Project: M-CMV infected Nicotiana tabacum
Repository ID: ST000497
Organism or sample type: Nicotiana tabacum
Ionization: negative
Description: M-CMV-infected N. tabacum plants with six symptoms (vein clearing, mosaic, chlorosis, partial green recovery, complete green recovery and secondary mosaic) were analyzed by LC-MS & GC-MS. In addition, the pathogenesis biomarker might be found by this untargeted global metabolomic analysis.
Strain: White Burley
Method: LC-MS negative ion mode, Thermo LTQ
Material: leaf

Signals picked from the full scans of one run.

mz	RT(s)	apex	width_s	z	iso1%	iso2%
903.8	358	2.7e3	14	-	-	-
387.3	358	2.5e3	7	-	-	-
687.3	358	2.4e3	3	-	-	-
226.2	358	2.3e3	18	-	-	-
703.9	358	2.1e3	3	-	-	-
286.5	358	1.8e3	3	-	-	-
699.7	358	1.8e3	3	-	-	-
628.6	358	1.8e3	6	-	-	-
496.5	358	1.5e3	4	-	-	-
725.6	358	1.5e3	5	-	-	-
708.9	358	1.5e3	4	-	-	-
810.8	358	1.3e3	3	-	-	-
916.4	358	1.3e3	5	-	-	-
107.9	358	1.2e3	9	-	-	-
688.6	358	3.8e3	9	-	-	-
788.0	358	3.6e3	2	-	-	-
872.4	358	3.2e3	11	-	-	-
267.3	358	2.5e3	3	-	-	-
501.5	358	2.4e3	6	-	-	-
169.1	358	2.0e3	35	-	-	-
84.9	358	1.4e3	11	-	-	-
595.7	358	4.8e3	12	-	-	-
855.9	358	4.5e3	4	-	-	-
464.7	358	4.2e3	4	-	-	-
407.9	358	2.7e3	13	-	-	-
850.3	358	2.6e3	9	-	-	-
841.0	358	2.6e3	3	-	-	-
756.6	358	2.2e3	3	-	-	-
451.6	358	1.3e3	5	-	-	-
251.2	358	1.3e3	4	-	-	-
599.5	358	1.2e3	4	-	-	-
950.5	358	1.1e3	3	-	-	-
535.7	358	9.9e2	4	-	-	-
681.7	359	3.5e3	2	-	-	-
701.8	359	3.4e3	21	-	-	-
148.1	359	3.0e3	4	-	-	-
881.6	359	2.5e3	2	-	-	-
778.7	359	2.3e3	2	-	-	-
98.0	359	2.1e3	13	-	-	-
589.8	359	1.8e3	9	-	-	-
160.0	359	1.7e3	4	-	-	-
682.9	359	4.3e3	4	-	-	-
617.8	359	3.2e3	16	-	-	-
170.2	359	2.3e3	6	-	-	-
705.9	359	2.0e3	7	-	-	-
686.6	359	1.8e3	6	-	-	-
553.6	359	1.2e3	8	-	-	-
372.6	360	5.8e3	4	-	-	-
371.2	360	3.5e3	14	-	-	-
437.5	360	3.4e3	14	-	-	-
700.6	360	2.8e3	5	-	-	-
498.6	360	2.3e3	3	-	-	-
96.3	360	2.0e3	4	-	-	-
393.4	360	1.8e3	6	-	-	-
515.9	360	1.3e3	6	-	-	-
397.0	360	4.6e3	12	-	-	-
670.6	360	3.7e3	10	-	-	-
903.0	360	2.8e3	8	-	-	-
479.6	360	2.3e3	7	-	-	-
314.4	360	1.5e3	4	-	-	-
771.8	360	1.2e3	4	-	-	-
804.7	361	5.9e3	7	-	-	-
793.6	361	5.0e3	5	-	-	-
695.8	361	3.0e3	4	-	-	-
733.7	361	2.9e3	7	-	-	-
658.0	361	2.4e3	5	-	-	-
612.0	361	1.8e3	11	-	-	-
706.6	361	1.8e3	7	-	-	-
221.2	361	1.3e3	2	-	-	-
555.8	361	1.2e3	7	-	-	-
154.2	361	1.2e3	5	-	-	-
727.7	361	3.6e3	10	-	-	-
703.9	361	3.1e3	2	-	-	-
690.6	361	2.8e3	8	-	-	-
942.9	361	2.2e3	11	-	-	-
462.6	361	1.9e3	8	-	-	-
428.8	361	1.8e3	3	-	-	-
944.9	361	1.7e3	7	-	-	-
271.3	361	1.5e3	4	-	-	-
501.5	362	3.9e3	6	1	44	-
228.7	362	3.6e3	3	-	-	-
691.7	362	3.4e3	3	-	-	-
908.0	362	3.2e3	3	-	-	-
641.1	362	2.8e3	4	-	-	-
425.5	362	2.5e3	4	-	-	-
716.0	362	2.1e3	4	-	-	-
438.6	362	2.1e3	8	-	-	-
713.9	362	1.8e3	6	-	-	-
605.7	362	1.7e3	4	-	-	-
307.3	362	1.5e3	5	-	-	-
315.3	362	1.5e3	7	-	-	-
551.7	362	1.5e3	4	-	-	-
343.4	362	4.7e3	8	-	-	-
625.0	362	3.1e3	4	-	-	-
687.0	362	3.0e3	6	-	-	-
313.4	362	2.9e3	20	-	-	-
685.7	362	2.8e3	4	-	-	-
755.7	362	2.3e3	12	-	-	-
376.3	362	2.1e3	14	-	-	-
610.8	362	1.9e3	4	-	-	-
527.7	362	1.9e3	19	-	-	-
391.5	362	1.7e3	4	-	-	-
421.6	362	1.6e3	8	-	-	-
765.6	362	1.3e3	3	-	-	-
888.2	362	5.5e3	18	1	64	-
881.9	362	5.3e3	4	-	-	-
587.7	362	4.8e3	19	-	-	-
172.4	362	4.8e3	3	-	-	-
356.4	362	4.2e3	8	-	-	-
683.9	362	3.2e3	13	-	-	-
930.1	362	2.7e3	2	-	-	-
748.8	362	2.7e3	10	-	-	-
736.6	362	2.1e3	5	-	-	-
699.0	362	1.8e3	11	-	-	-
508.7	362	1.7e3	2	-	-	-
891.7	362	1.5e3	5	-	-	-
797.7	362	1.5e3	5	-	-	-
707.2	362	1.5e3	9	-	-	-
451.3	362	1.1e3	3	-	-	-
907.3	363	4.5e3	3	-	-	-
908.4	363	4.5e3	2	-	-	-
689.0	363	4.0e3	4	-	-	-
683.5	363	3.4e3	8	-	-	-
823.4	363	2.1e3	15	-	-	-
523.5	363	2.0e3	7	-	-	-
944.0	363	1.8e3	3	-	-	-
111.0	363	1.8e3	7	-	-	-
422.7	363	1.3e3	7	-	-	-
917.7	363	1.2e3	4	-	-	-
386.6	363	1.1e3	5	-	-	-
726.7	363	5.6e3	11	-	-	-
809.5	363	4.7e3	8	-	-	-
694.6	363	4.6e3	10	-	-	-
666.3	363	4.5e3	12	-	-	-
641.6	363	3.2e3	12	-	-	-
754.7	363	2.9e3	14	-	-	-
529.7	363	2.9e3	9	-	-	-
493.4	363	1.9e3	3	-	-	-
391.1	363	1.6e3	7	-	-	-
80.9	363	1.4e3	7	-	-	-
323.4	363	1.0e3	4	-	-	-
368.8	363	1.0e3	3	-	-	-
842.0	364	3.9e3	4	-	-	-
708.3	364	2.4e3	7	-	-	-
296.7	364	2.1e3	4	-	-	-
250.3	364	2.1e3	5	-	-	-
128.0	364	1.9e3	46	-	-	-
298.6	364	1.9e3	3	-	-	-
466.7	364	1.7e3	4	-	-	-
737.9	364	1.6e3	4	-	-	-
340.5	364	1.3e3	3	-	-	-
361.5	364	1.2e3	3	-	-	-
522.7	364	1.1e3	3	-	-	-
383.5	364	5.5e3	4	1	36	-
672.7	364	4.0e3	4	-	-	-
104.0	364	3.1e3	8	-	-	-
916.8	364	2.7e3	5	-	-	-
716.7	364	2.2e3	4	-	-	-
365.6	364	1.7e3	4	-	-	-
96.0	364	1.3e3	5	-	-	-
886.1	365	5.7e3	6	-	-	-
666.9	365	5.2e3	3	-	-	-
423.5	365	4.7e3	10	-	-	-
328.6	365	3.5e3	4	-	-	-
802.7	365	3.5e3	9	-	-	-
779.7	365	2.9e3	4	-	-	-
700.7	365	2.9e3	8	-	-	-
313.0	365	2.6e3	3	-	-	-
453.6	365	1.6e3	4	-	-	-
428.3	365	1.4e3	4	-	-	-
605.9	365	1.4e3	2	-	-	-
932.9	365	1.3e3	4	-	-	-
491.5	365	1.2e3	8	-	-	-
851.5	365	1.0e3	4	-	-	-
251.1	365	9.6e2	3	-	-	-
353.1	365	4.3e3	9	-	-	-
681.8	365	3.7e3	11	-	-	-
424.6	365	3.2e3	6	-	-	-
538.6	365	3.1e3	10	-	-	-
776.7	365	3.0e3	5	-	-	-
371.7	365	2.6e3	6	-	-	-
725.7	365	2.1e3	8	-	-	-
853.7	365	1.9e3	4	-	-	-
812.8	365	1.2e3	7	-	-	-
803.7	366	3.4e3	15	-	-	-
670.5	366	3.0e3	10	-	-	-
596.6	366	2.7e3	18	-	-	-
810.1	366	2.4e3	5	-	-	-
431.6	366	2.1e3	7	-	-	-
197.3	366	1.8e3	4	-	-	-
387.2	366	1.7e3	6	-	-	-
432.8	366	1.6e3	3	-	-	-
439.5	366	1.6e3	3	-	-	-
86.1	366	1.6e3	4	-	-	-
291.3	366	1.5e3	7	-	-	-
585.8	366	9.6e2	5	-	-	-
805.8	366	4.5e3	2	-	-	-
675.7	366	2.6e3	4	-	-	-
720.7	366	5.0e3	22	1	33	-
714.9	366	4.2e3	6	-	-	-
358.3	366	3.1e3	11	-	-	-
375.3	366	2.9e3	7	-	-	-
930.5	366	2.5e3	4	-	-	-
810.6	366	2.3e3	9	-	-	-
478.6	366	2.1e3	19	-	-	-
894.0	366	2.1e3	6	-	-	-
438.9	366	1.3e3	3	-	-	-
235.2	366	1.1e3	7	-	-	-
381.5	367	4.5e3	4	-	-	-
673.8	367	3.8e3	12	-	-	-
724.7	367	3.5e3	8	-	-	-
364.6	367	3.2e3	6	-	-	-
684.7	367	3.1e3	2	-	-	-
408.1	367	2.9e3	5	-	-	-
694.1	367	2.9e3	8	-	-	-
440.0	367	2.7e3	5	-	-	-
609.7	367	2.4e3	11	-	-	-
503.6	367	2.0e3	19	-	-	-
349.7	367	1.8e3	3	-	-	-
207.2	367	1.4e3	5	-	-	-
945.8	367	1.1e3	4	-	-	-
220.4	367	1.0e3	3	-	-	-
389.2	367	4.6e3	8	-	-	-
643.9	367	4.1e3	7	-	-	-
795.5	367	3.5e3	7	-	-	-
695.0	367	3.2e3	11	-	-	-
696.4	367	2.2e3	5	-	-	-
550.7	367	1.6e3	9	-	-	-
200.2	367	1.6e3	18	-	-	-
509.5	367	1.1e3	4	-	-	-
671.6	368	4.4e3	13	-	-	-
367.4	368	3.7e3	3	1	40	-
730.7	368	3.6e3	17	-	-	-
402.1	368	3.2e3	3	-	-	-
691.6	368	2.3e3	4	-	-	-
770.8	368	2.3e3	15	-	-	-
736.8	368	1.8e3	8	-	-	-
531.6	368	1.1e3	5	-	-	-
723.9	368	3.0e3	5	-	-	-
571.7	368	2.2e3	4	-	-	-
604.8	368	2.1e3	4	-	-	-
768.7	368	1.9e3	5	-	-	-
943.3	368	1.6e3	5	-	-	-
337.4	368	1.5e3	2	-	-	-
907.0	368	1.3e3	4	-	-	-
326.5	368	1.1e3	5	-	-	-
800.8	368	1.0e3	3	-	-	-
374.4	369	4.4e3	4	-	-	-
876.6	369	3.5e3	5	-	-	-
680.1	369	2.1e3	3	-	-	-
579.8	369	2.0e3	7	-	-	-
703.9	369	2.0e3	8	-	-	-
315.3	369	1.8e3	3	-	-	-
829.4	369	1.7e3	12	-	-	-
270.5	369	1.5e3	10	-	-	-
905.7	369	8.2e2	4	-	-	-
665.9	369	4.9e3	4	-	-	-
395.5	369	3.6e3	10	-	-	-
805.3	369	3.2e3	4	-	-	-
611.1	369	3.0e3	8	-	-	-
685.1	369	2.6e3	4	-	-	-
715.8	369	2.0e3	7	-	-	-
589.8	369	2.0e3	5	-	-	-
452.7	369	1.9e3	2	-	-	-
767.6	369	1.9e3	4	-	-	-
239.2	369	1.9e3	10	-	-	-
722.9	369	1.8e3	4	-	-	-
277.4	369	1.7e3	4	-	-	-
627.7	369	1.6e3	4	-	-	-
361.6	369	1.1e3	4	-	-	-
903.0	370	3.6e3	4	-	-	-
641.8	370	3.6e3	10	-	-	-
134.1	370	3.5e3	48	-	-	-
856.1	370	3.5e3	4	-	-	-
657.7	370	2.8e3	11	-	-	-
915.6	370	2.3e3	7	-	-	-
763.7	370	2.3e3	19	-	-	-
677.9	370	2.0e3	15	-	-	-
553.3	370	2.0e3	3	-	-	-
215.2	370	1.8e3	4	-	-	-
271.3	370	1.3e3	8	-	-	-
390.6	370	9.5e2	4	-	-	-
615.6	370	9.4e2	4	-	-	-
680.7	370	4.6e3	14	-	-	-
564.7	370	3.8e3	9	-	-	-
608.8	370	3.8e3	7	-	-	-
796.5	370	3.1e3	7	-	-	-
443.6	370	3.1e3	3	-	-	-
567.7	370	3.0e3	8	-	-	-
656.1	370	2.8e3	5	-	-	-
816.1	370	2.7e3	9	-	-	-
766.7	370	2.2e3	4	-	-	-
487.6	370	2.2e3	7	-	-	-
799.9	370	2.1e3	4	-	-	-
225.2	370	1.4e3	12	-	-	-
738.7	370	9.7e2	3	-	-	-
804.8	370	4.6e3	7	-	-	-
640.4	370	3.6e3	11	-	-	-
930.0	370	3.5e3	4	-	-	-
889.0	370	3.3e3	5	-	-	-
174.1	370	2.4e3	7	-	-	-
577.8	370	2.0e3	4	-	-	-
548.6	370	1.8e3	5	-	-	-
546.7	370	1.8e3	3	-	-	-
781.0	370	1.8e3	3	-	-	-
523.6	370	1.5e3	2	-	-	-
910.3	370	1.3e3	5	-	-	-
138.0	371	5.0e3	25	-	-	-
407.3	371	4.7e3	3	-	-	-
392.8	371	3.9e3	5	-	-	-
837.3	371	3.8e3	2	-	-	-
932.2	371	2.6e3	4	1	46	-
610.6	371	2.1e3	5	-	-	-
908.9	371	2.0e3	7	-	-	-
687.5	371	1.9e3	8	-	-	-
431.5	371	1.6e3	4	-	-	-
432.8	371	1.1e3	5	-	-	-
566.7	371	4.7e3	13	-	-	-
655.6	371	4.4e3	4	-	-	-
353.7	371	3.5e3	5	-	-	-
689.0	371	3.0e3	4	-	-	-
389.5	371	3.0e3	7	-	-	-
707.5	371	2.3e3	3	-	-	-
810.6	371	2.2e3	5	-	-	-
552.8	371	1.8e3	3	-	-	-
296.5	371	1.8e3	4	-	-	-
522.7	371	1.7e3	5	-	-	-
576.9	371	1.2e3	4	-	-	-
551.6	371	1.2e3	4	-	-	-
885.4	372	5.8e3	4	-	-	-
464.7	372	3.8e3	10	-	-	-
795.3	372	3.8e3	6	-	-	-
872.6	372	3.8e3	4	-	-	-
674.6	372	3.2e3	6	-	-	-
624.1	372	2.7e3	4	-	-	-
111.1	372	2.7e3	4	-	-	-
341.5	372	2.0e3	3	-	-	-
630.8	372	1.9e3	6	-	-	-
840.6	372	1.7e3	6	-	-	-
704.8	372	1.3e3	6	-	-	-
931.5	372	8.5e2	3	-	-	-
900.2	372	7.6e2	6	-	-	-
594.8	372	4.8e3	6	-	-	-
901.3	372	4.5e3	5	-	-	-
903.9	372	4.1e3	5	-	-	-
642.8	372	3.9e3	14	-	-	-
625.4	372	2.7e3	4	1	37	-
702.8	372	2.5e3	6	-	-	-
856.6	372	2.4e3	5	-	-	-
489.6	372	2.2e3	14	-	-	-
691.5	372	1.9e3	3	-	-	-
618.0	372	1.8e3	3	-	-	-
631.5	372	1.5e3	7	-	-	-
434.7	372	1.5e3	5	-	-	-
627.7	372	1.3e3	4	-	-	-
533.5	372	1.3e3	7	-	-	-
156.3	372	1.2e3	10	-	-	-
747.6	372	1.1e3	5	-	-	-
725.7	372	8.8e2	2	-	-	-
328.4	373	4.7e3	6	-	-	-
683.9	373	2.3e3	4	-	-	-
182.1	373	1.9e3	16	-	-	-
853.8	373	1.1e3	4	-	-	-
494.5	373	1.1e3	2	-	-	-
652.8	373	3.8e3	13	-	-	-
680.4	373	3.2e3	4	-	-	-
685.6	373	2.8e3	3	-	-	-
464.0	373	2.4e3	5	-	-	-
178.4	373	2.1e3	4	-	-	-
656.8	373	2.1e3	5	-	-	-
604.8	373	1.8e3	3	-	-	-
697.8	373	1.4e3	4	-	-	-
305.3	373	1.4e3	8	-	-	-
707.9	373	1.4e3	4	-	-	-
976.3	373	1.1e3	4	-	-	-
482.6	373	1.0e3	4	-	-	-
493.6	373	9.7e2	3	-	-	-
315.1	373	8.8e2	11	-	-	-
415.2	373	7.5e2	7	-	-	-
885.2	373	5.4e3	4	-	-	-
806.4	373	5.4e3	8	-	-	-
666.7	373	4.5e3	3	-	-	-
816.0	373	4.1e3	3	-	-	-
793.5	373	3.7e3	4	-	-	-
908.2	373	3.1e3	5	1	85	-
681.1	373	3.1e3	3	-	-	-
675.8	373	3.0e3	6	-	-	-
172.2	373	2.8e3	5	-	-	-
507.8	373	2.8e3	9	-	-	-
802.2	373	2.7e3	6	-	-	-
781.7	373	2.1e3	5	-	-	-
797.7	373	1.8e3	5	1	78	-
771.7	373	1.7e3	3	-	-	-
539.6	373	1.6e3	11	-	-	-
249.3	373	1.3e3	6	-	-	-
313.4	373	1.3e3	2	-	-	-
783.8	373	1.1e3	5	-	-	-
466.7	373	1.1e3	3	-	-	-
413.4	373	1.0e3	7	-	-	-
896.2	373	1.0e3	7	-	-	-
